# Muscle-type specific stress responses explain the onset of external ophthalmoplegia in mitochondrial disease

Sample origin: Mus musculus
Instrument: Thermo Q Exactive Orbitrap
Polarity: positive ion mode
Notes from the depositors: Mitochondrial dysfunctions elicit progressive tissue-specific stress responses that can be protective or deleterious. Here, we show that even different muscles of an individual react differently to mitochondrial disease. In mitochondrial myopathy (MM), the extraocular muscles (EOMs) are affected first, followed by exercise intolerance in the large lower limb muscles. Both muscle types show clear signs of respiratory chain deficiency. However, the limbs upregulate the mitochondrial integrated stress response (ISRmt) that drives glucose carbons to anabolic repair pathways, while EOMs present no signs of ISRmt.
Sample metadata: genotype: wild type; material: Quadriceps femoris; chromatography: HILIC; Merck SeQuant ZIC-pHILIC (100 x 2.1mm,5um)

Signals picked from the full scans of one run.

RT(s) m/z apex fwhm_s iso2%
297 85.028 9.1e4 7 -
298 96.044 3.4e5 14 -
298 111.092 2.5e5 12 -
298 355.172 1.9e5 7 -
298 168.123 8.9e4 21 -
298 60.081 8.8e4 7 -
299 146.118 1.6e6 13 -
299 193.072 2.9e5 13 -
299 216.232 2.2e5 21 -
299 265.176 1.2e5 9 -
301 174.058 4.4e5 13 -
301 123.040 1.5e5 19 -
301 200.201 1.4e5 9 -
301 210.170 1.3e5 5 -
301 286.140 1.2e5 25 -
302 86.071 9.8e5 6 -
302 197.103 1.8e5 19 -
302 111.055 1.2e5 16 -
303 158.030 2.7e5 12 -
303 90.091 1.9e5 8 -
303 326.158 1.5e5 6 -
303 95.024 1.2e5 7 -
303 306.264 1.1e5 39 -
303 169.086 1.0e5 9 -
304 59.061 7.7e5 43 -
304 229.173 3.7e5 12 -
304 56.050 3.0e5 32 -
304 58.065 3.0e5 19 -
304 117.102 1.3e5 21 -
304 152.022 1.3e5 10 -
305 114.061 2.0e6 14 -
305 114.033 8.2e5 7 -
305 114.098 7.7e5 6 -
305 70.065 5.9e5 15 -
305 209.154 2.3e5 9 -
305 72.080 1.5e5 8 -
305 60.081 1.5e5 7 -
306 114.060 8.9e5 16 -
306 362.166 3.1e5 10 -
306 227.034 2.0e5 9 -
